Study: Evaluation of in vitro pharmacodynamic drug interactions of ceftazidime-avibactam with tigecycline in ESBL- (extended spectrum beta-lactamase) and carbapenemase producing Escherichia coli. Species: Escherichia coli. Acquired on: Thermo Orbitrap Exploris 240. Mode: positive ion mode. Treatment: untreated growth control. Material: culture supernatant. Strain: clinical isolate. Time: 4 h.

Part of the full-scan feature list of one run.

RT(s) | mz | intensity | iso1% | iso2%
457 | 239.154 | 2.0e6 | - | -
457 | 570.324 | 2.0e6 | 24 | -
457 | 400.201 | 1.7e6 | - | -
457 | 445.221 | 1.4e6 | 29 | -
457 | 473.227 | 1.1e6 | 24 | -
457 | 122.924 | 8.1e5 | - | -
457 | 439.242 | 6.5e5 | - | -
457 | 424.207 | 5.1e5 | - | -
458 | 281.101 | 4.8e6 | 11 | 7
458 | 292.117 | 2.8e6 | 15 | -
458 | 164.092 | 1.4e6 | - | -
458 | 304.117 | 1.1e6 | - | -
458 | 254.161 | 8.4e5 | - | -
458 | 278.197 | 6.9e5 | - | -
458 | 146.081 | 6.7e5 | - | -
458 | 212.842 | 5.6e5 | - | -
459 | 265.035 | 1.7e6 | - | -
459 | 144.102 | 5.6e5 | - | -
459 | 338.171 | 8.2e5 | 15 | -
460 | 404.169 | 1.2e6 | - | -
460 | 433.219 | 1.2e6 | 22 | -
460 | 411.236 | 1.1e6 | - | -
460 | 244.213 | 9.2e5 | - | -
460 | 323.111 | 8.3e5 | - | -
460 | 612.334 | 8.2e5 | - | -
460 | 650.290 | 6.6e5 | - | -
460 | 397.220 | 5.5e5 | - | -
461 | 289.061 | 3.3e6 | - | -
461 | 509.211 | 3.3e6 | 17 | -
461 | 275.207 | 3.3e6 | 18 | -
461 | 328.126 | 1.6e6 | 11 | 8
461 | 452.190 | 1.1e6 | - | -
461 | 225.171 | 1.0e6 | - | -
461 | 592.248 | 9.9e5 | - | -
461 | 371.228 | 6.1e5 | 27 | -
461 | 521.247 | 5.6e5 | - | -
461 | 461.260 | 5.6e5 | 27 | -
461 | 317.088 | 5.2e5 | - | -
462 | 366.213 | 6.4e6 | 18 | -
462 | 233.149 | 4.3e6 | 10 | -
462 | 420.153 | 2.1e6 | 22 | -
462 | 454.302 | 1.9e6 | 27 | -
462 | 500.355 | 1.4e6 | 22 | -
463 | 571.265 | 2.6e6 | 27 | -
463 | 471.255 | 1.3e6 | 22 | -
463 | 427.255 | 1.3e6 | 27 | -
463 | 303.202 | 1.2e6 | 18 | -
463 | 233.095 | 8.0e5 | - | -
463 | 190.053 | 8.0e5 | - | -
463 | 400.219 | 5.4e5 | - | -
463 | 273.087 | 5.4e5 | - | -
464 | 447.244 | 1.8e6 | 22 | -
464 | 373.208 | 9.1e5 | 19 | -
464 | 398.203 | 5.6e5 | 28 | -
465 | 225.098 | 5.6e6 | 10 | 2
465 | 290.171 | 3.9e6 | 15 | -
465 | 173.128 | 2.4e6 | - | -
465 | 201.123 | 2.1e6 | 10 | -
465 | 740.392 | 6.8e5 | 33 | -
465 | 589.365 | 6.3e5 | 35 | -
466 | 555.385 | 1.2e6 | 32 | -
467 | 143.081 | 1.7e6 | 6 | -
467 | 300.203 | 1.3e6 | 16 | -
467 | 277.085 | 1.1e6 | 17 | -
467 | 215.127 | 1.1e6 | - | -
467 | 173.092 | 1.0e6 | - | -
468 | 272.196 | 3.0e6 | 12 | -
468 | 199.107 | 1.6e6 | - | -
468 | 554.292 | 1.5e6 | 24 | -
469 | 120.081 | 2.2e6 | - | -
469 | 259.153 | 8.8e5 | - | -
469 | 452.190 | 5.5e5 | - | -
470 | 246.144 | 1.6e6 | 13 | -
470 | 129.102 | 7.3e5 | - | -
470 | 157.097 | 6.0e5 | - | -
471 | 570.323 | 4.5e6 | 24 | -
471 | 230.150 | 4.6e6 | 12 | -
471 | 359.265 | 3.2e6 | 17 | -
471 | 341.181 | 2.9e6 | 17 | -
471 | 214.126 | 2.2e6 | - | -
471 | 424.207 | 8.6e5 | 14 | -
471 | 271.153 | 8.3e5 | - | -
472 | 222.076 | 1.8e6 | 11 | -
472 | 302.171 | 1.4e6 | 16 | -
472 | 721.386 | 8.2e5 | 32 | -
473 | 483.292 | 6.0e6 | 24 | 4
473 | 227.655 | 1.0e6 | - | -
473 | 778.408 | 8.7e5 | 41 | -
473 | 572.328 | 5.7e5 | 24 | -
474 | 412.182 | 7.9e5 | - | -
474 | 148.097 | 7.1e5 | - | -
474 | 398.168 | 6.7e5 | - | -
475 | 719.417 | 1.1e6 | 35 | -
475 | 213.160 | 1.0e6 | 13 | -
475 | 546.313 | 8.9e5 | 25 | -
476 | 305.134 | 1.1e6 | - | -
476 | 90.055 | 1.0e6 | - | -
477 | 405.213 | 4.0e6 | 22 | -
477 | 364.197 | 7.3e5 | - | -
477 | 245.149 | 5.4e5 | - | -
478 | 598.330 | 1.2e6 | 31 | -
478 | 320.181 | 1.0e6 | 13 | -
478 | 674.349 | 6.9e5 | 39 | -
478 | 378.169 | 6.1e5 | - | -
479 | 879.455 | 1.6e6 | 46 | 15
479 | 336.158 | 8.6e5 | - | -
480 | 277.118 | 3.0e6 | 13 | -
480 | 357.213 | 2.8e6 | 17 | -
480 | 535.250 | 1.9e6 | 25 | -
480 | 244.137 | 7.5e5 | - | -
481 | 104.070 | 6.3e6 | 4 | -
481 | 175.107 | 3.4e6 | 8 | -
481 | 192.086 | 3.2e6 | - | -
481 | 290.171 | 3.0e6 | 13 | -
481 | 188.105 | 1.9e6 | - | -
481 | 344.145 | 8.1e5 | - | -
481 | 447.244 | 7.5e5 | - | -
481 | 228.032 | 6.8e5 | - | -
481 | 129.102 | 6.6e5 | - | -
481 | 346.197 | 6.3e5 | - | -
481 | 385.219 | 6.2e5 | - | -
481 | 160.097 | 5.9e5 | - | -
482 | 217.082 | 3.4e6 | - | -
483 | 713.065 | 9.0e5 | - | -
483 | 711.068 | 7.4e5 | 12 | -
483 | 340.047 | 7.3e5 | - | -
483 | 187.071 | 6.0e5 | - | -
483 | 177.043 | 5.4e5 | - | -
484 | 182.081 | 4.3e6 | - | -
484 | 74.060 | 8.3e5 | - | -
484 | 285.047 | 8.2e5 | - | -
484 | 336.053 | 5.4e5 | - | -
484 | 287.044 | 5.4e5 | - | -
484 | 130.050 | 1.7e6 | - | -
484 | 338.050 | 8.9e5 | - | -
484 | 715.062 | 7.2e5 | - | -
485 | 148.097 | 5.7e5 | 9 | -
486 | 267.101 | 7.2e5 | - | -
486 | 182.048 | 5.9e5 | - | -
487 | 305.134 | 5.1e6 | 15 | -
487 | 277.085 | 3.8e6 | 13 | 5
487 | 263.139 | 3.5e6 | 15 | -
487 | 229.118 | 8.2e5 | 16 | 17
487 | 424.207 | 7.1e5 | 18 | -
487 | 247.111 | 6.9e5 | 13 | -
487 | 463.185 | 5.9e5 | 18 | -
488 | 211.144 | 6.8e5 | 14 | -
488 | 225.123 | 6.6e5 | - | -
488 | 241.154 | 6.0e5 | - | -
488 | 328.223 | 5.3e5 | 19 | -
489 | 257.149 | 2.3e6 | 16 | -
489 | 185.092 | 1.3e6 | - | -
489 | 359.265 | 1.1e6 | 18 | -
489 | 281.149 | 5.9e5 | 23 | -
489 | 291.133 | 5.3e5 | - | -
490 | 344.181 | 4.7e6 | 15 | 1
490 | 258.108 | 1.2e6 | 18 | -
490 | 199.107 | 9.5e5 | 9 | -
490 | 447.244 | 7.4e5 | 20 | -
490 | 305.113 | 7.2e5 | 16 | -
491 | 72.081 | 4.9e6 | - | -
491 | 130.050 | 2.9e6 | 6 | -
491 | 230.150 | 2.8e6 | 13 | -
491 | 169.097 | 1.3e6 | - | -
491 | 401.287 | 1.2e6 | 19 | -
491 | 267.108 | 1.1e6 | - | -
491 | 174.087 | 1.1e6 | - | -
491 | 148.060 | 1.0e6 | - | -
491 | 265.154 | 9.9e5 | - | -
491 | 336.158 | 9.5e5 | 21 | -
491 | 253.118 | 9.2e5 | - | -
491 | 531.276 | 9.0e5 | 18 | -
491 | 410.203 | 8.5e5 | - | -
491 | 292.129 | 7.5e5 | 13 | -
491 | 322.139 | 7.1e5 | - | -
491 | 582.287 | 6.6e5 | - | -
491 | 452.213 | 6.0e5 | 19 | -
491 | 102.055 | 6.0e5 | - | -
491 | 295.165 | 6.0e5 | 16 | -
491 | 316.223 | 5.1e5 | - | -
492 | 291.097 | 9.3e5 | - | -
492 | 435.271 | 5.9e5 | - | -
492 | 171.076 | 5.5e5 | - | -
494 | 82.945 | 4.7e6 | - | -
494 | 162.998 | 3.9e6 | - | -
494 | 184.979 | 3.0e6 | - | -
494 | 297.189 | 1.6e6 | - | -
494 | 299.959 | 1.3e6 | - | -
494 | 242.938 | 1.2e6 | - | -
494 | 319.171 | 8.5e5 | - | -
494 | 279.131 | 8.0e5 | - | -
495 | 174.013 | 5.4e6 | 5 | -
495 | 309.988 | 2.3e6 | 6 | -
495 | 614.817 | 2.3e6 | 9 | -
495 | 242.001 | 8.4e5 | - | -
495 | 377.976 | 6.3e5 | - | -
495 | 445.963 | 5.4e5 | - | -
496 | 692.833 | 4.4e6 | 9 | -
496 | 752.788 | 8.9e5 | - | -
496 | 210.050 | 6.5e5 | - | -
496 | 886.766 | 5.4e5 | 30 | 70
496 | 624.846 | 5.9e6 | 12 | 31
496 | 702.862 | 4.8e6 | 11 | 5
496 | 294.938 | 3.2e6 | 6 | -
496 | 770.849 | 3.2e6 | 12 | 6
496 | 760.820 | 2.7e6 | 14 | 40
496 | 176.066 | 2.0e6 | 9 | -
496 | 838.836 | 1.9e6 | 14 | -
496 | 828.807 | 1.9e6 | 22 | 33
496 | 162.050 | 1.6e6 | 8 | -
496 | 296.009 | 1.4e6 | - | -
496 | 818.779 | 1.0e6 | 20 | 57
496 | 298.024 | 7.0e5 | - | -
496 | 896.795 | 6.1e5 | 30 | 28
497 | 160.034 | 3.6e6 | 7 | -
497 | 490.868 | 2.6e6 | 7 | -
497 | 682.804 | 1.8e6 | 10 | 68
497 | 616.814 | 1.4e6 | 12 | 17
497 | 750.791 | 1.3e6 | - | -
497 | 312.040 | 7.1e5 | - | -
498 | 694.830 | 1.4e6 | 12 | -
498 | 64.016 | 9.7e5 | - | -
498 | 489.875 | 5.9e5 | - | -
498 | 194.022 | 5.5e5 | - | -
499 | 284.910 | 9.7e5 | - | -
499 | 159.967 | 5.7e5 | - | -
500 | 410.856 | 4.7e6 | 6 | 63
500 | 478.843 | 3.5e6 | 7 | 63
500 | 546.830 | 3.0e6 | 9 | 62
500 | 604.788 | 1.2e6 | - | -
500 | 672.776 | 1.0e6 | - | -
500 | 674.772 | 9.2e5 | - | -
500 | 742.760 | 7.5e5 | - | -
500 | 463.064 | 5.9e5 | - | -
500 | 373.095 | 5.9e5 | - | -
500 | 808.750 | 5.5e5 | - | -
500 | 414.850 | 5.3e5 | - | -
501 | 342.868 | 2.4e6 | 3 | 62
501 | 468.814 | 1.8e6 | - | -
501 | 470.811 | 1.7e6 | - | -
501 | 327.090 | 1.6e6 | 10 | -
501 | 536.801 | 1.5e6 | - | -
501 | 538.798 | 1.3e6 | - | -
501 | 526.772 | 1.1e6 | - | -
501 | 596.757 | 1.0e6 | - | -
501 | 395.077 | 9.9e5 | - | -
501 | 664.744 | 8.6e5 | - | -
501 | 423.268 | 8.5e5 | 21 | -
501 | 594.759 | 7.5e5 | - | -
501 | 654.715 | 7.5e5 | - | -
501 | 274.881 | 6.8e5 | - | -
501 | 662.747 | 6.2e5 | - | -
501 | 457.253 | 5.5e5 | - | -
501 | 722.702 | 5.3e5 | - | -
501 | 598.754 | 5.3e5 | - | -
501 | 148.935 | 5.2e5 | - | -
502 | 118.086 | 4.2e6 | - | -
502 | 400.827 | 2.7e6 | 3 | 101
502 | 392.795 | 1.8e6 | - | -
502 | 390.798 | 1.5e6 | - | -
502 | 460.782 | 1.4e6 | - | -
502 | 528.770 | 1.3e6 | - | -
502 | 458.785 | 1.1e6 | - | -
502 | 445.250 | 9.8e5 | 17 | -
502 | 332.839 | 9.6e5 | - | -
502 | 394.792 | 9.5e5 | - | -
502 | 518.741 | 9.3e5 | - | -
502 | 334.837 | 9.3e5 | - | -
502 | 404.821 | 8.5e5 | - | -
502 | 586.728 | 8.2e5 | - | -
502 | 452.751 | 7.0e5 | - | -
502 | 520.738 | 6.5e5 | - | -
502 | 479.235 | 6.3e5 | 21 | -
502 | 576.699 | 6.2e5 | - | -
502 | 516.744 | 5.8e5 | - | -
502 | 462.779 | 5.7e5 | - | -
502 | 530.766 | 5.7e5 | - | -
502 | 588.725 | 5.2e5 | - | -
503 | 305.108 | 3.5e6 | 10 | -
503 | 206.894 | 3.0e6 | - | -
503 | 208.891 | 1.9e6 | - | -
503 | 314.779 | 1.3e6 | - | -
503 | 324.808 | 1.2e6 | - | -
503 | 430.696 | 1.1e6 | - | -
503 | 256.820 | 1.1e6 | - | -
503 | 385.048 | 1.1e6 | 13 | 37
503 | 450.754 | 1.0e6 | - | -
503 | 440.725 | 9.7e5 | - | -
503 | 382.766 | 9.3e5 | - | -
503 | 322.811 | 9.1e5 | - | -
503 | 196.865 | 8.8e5 | - | -
503 | 363.067 | 8.1e5 | 11 | 35
503 | 442.722 | 7.7e5 | - | -
503 | 508.712 | 7.3e5 | - | -
503 | 448.757 | 7.1e5 | - | -
503 | 326.805 | 6.6e5 | - | -
503 | 510.709 | 5.9e5 | - | -
503 | 500.680 | 5.8e5 | - | -
503 | 384.763 | 5.1e5 | - | -
504 | 432.693 | 1.2e6 | - | -
504 | 198.862 | 1.0e6 | - | -
504 | 312.782 | 8.5e5 | - | -
504 | 316.776 | 8.3e5 | - | -
504 | 254.823 | 7.7e5 | - | -
504 | 490.652 | 6.5e5 | - | -
504 | 428.699 | 5.7e5 | - | -
504 | 380.769 | 5.4e5 | - | -
504 | 488.655 | 5.4e5 | - | -
504 | 434.690 | 5.4e5 | - | -
504 | 258.817 | 5.4e5 | - | -
505 | 70.065 | 4.0e6 | - | -
507 | 230.150 | 3.4e6 | 12 | -
507 | 242.150 | 9.2e5 | 15 | -
508 | 164.920 | 1.7e6 | - | -
508 | 435.271 | 8.5e5 | 30 | -
509 | 166.086 | 5.7e6 | - | -
509 | 70.065 | 5.5e6 | - | -
509 | 313.124 | 1.3e6 | 14 | -
509 | 263.098 | 8.1e5 | - | -
509 | 247.108 | 6.6e5 | - | -
510 | 72.081 | 5.1e6 | - | -
510 | 261.045 | 8.8e5 | - | -
510 | 297.189 | 7.3e5 | - | -
510 | 226.155 | 7.2e5 | - | -
511 | 379.195 | 2.2e6 | 19 | -
511 | 320.119 | 9.9e5 | 14 | -
511 | 219.071 | 9.6e5 | - | -
511 | 401.177 | 9.0e5 | 21 | 109
511 | 142.938 | 8.4e5 | - | -
512 | 344.181 | 9.1e5 | 13 | -
512 | 129.102 | 6.2e5 | - | -
512 | 119.089 | 5.6e5 | - | -
513 | 166.086 | 6.4e6 | - | -
513 | 276.155 | 3.4e6 | 12 | -
513 | 298.137 | 2.9e6 | 11 | -
513 | 201.123 | 1.0e6 | 9 | -
513 | 173.128 | 9.5e5 | 9 | -
513 | 351.166 | 8.5e5 | 21 | -
513 | 291.092 | 5.8e5 | 12 | -
514 | 243.134 | 6.2e6 | 12 | -
514 | 283.126 | 2.2e6 | 15 | -
514 | 364.198 | 6.3e5 | 24 | -
514 | 194.102 | 6.2e5 | - | -
514 | 373.148 | 5.4e5 | - | -
515 | 86.096 | 6.4e6 | 6 | -
515 | 90.055 | 9.5e5 | - | -
516 | 187.107 | 6.1e6 | - | -
517 | 219.134 | 6.4e6 | 10 | -
517 | 120.081 | 1.7e6 | - | -
517 | 289.090 | 1.1e6 | 19 | -
518 | 317.181 | 7.1e5 | 12 | -
519 | 317.110 | 1.2e6 | 14 | -
519 | 458.333 | 7.2e5 | 28 | -
519 | 457.240 | 5.4e5 | - | -
519 | 166.086 | 6.6e6 | 11 | -
519 | 414.198 | 1.6e6 | 21 | -
519 | 132.065 | 1.4e6 | - | -
519 | 436.180 | 6.2e5 | 23 | -
519 | 231.071 | 6.0e5 | - | -
519 | 424.207 | 5.7e5 | - | -
520 | 275.207 | 4.2e6 | - | -
520 | 188.111 | 3.9e6 | 4 | -
520 | 209.089 | 7.8e5 | - | -
521 | 116.069 | 7.1e5 | - | -
521 | 227.655 | 6.6e5 | 30 | -
522 | 150.058 | 4.8e6 | - | -
522 | 401.287 | 4.7e6 | 18 | -
523 | 445.229 | 9.2e5 | 23 | -
523 | 459.255 | 8.1e5 | 22 | -
523 | 276.211 | 6.5e5 | - | -
523 | 521.232 | 5.9e5 | - | -
524 | 559.295 | 9.3e5 | 19 | -
524 | 110.070 | 5.9e5 | - | -
524 | 269.173 | 5.5e5 | - | -
525 | 237.090 | 3.2e6 | 9 | 4
525 | 133.032 | 1.1e6 | - | -
525 | 447.244 | 8.3e5 | - | -
525 | 604.269 | 6.0e5 | 30 | -
526 | 223.155 | 6.4e5 | - | -
527 | 72.081 | 6.4e6 | - | -
527 | 270.158 | 2.1e6 | 7 | -
527 | 364.161 | 2.1e6 | 24 | -
527 | 391.237 | 7.4e5 | 15 | -
528 | 120.065 | 1.1e6 | - | -
528 | 276.137 | 9.7e5 | - | -
528 | 100.076 | 7.9e5 | - | -
529 | 268.126 | 1.4e6 | 13 | -
529 | 346.197 | 1.1e6 | 19 | -
529 | 282.142 | 9.5e5 | - | -
529 | 424.207 | 8.9e5 | - | -
529 | 246.144 | 8.7e5 | - | -
530 | 260.160 | 3.6e6 | 11 | -
530 | 366.163 | 3.1e6 | 16 | -
530 | 86.060 | 1.1e6 | - | -
530 | 216.134 | 9.1e5 | - | -
530 | 104.053 | 5.6e5 | - | -
530 | 213.123 | 5.3e5 | - | -
531 | 269.110 | 1.5e6 | 16 | -
531 | 415.162 | 1.4e6 | 14 | -
531 | 145.097 | 9.3e5 | - | -
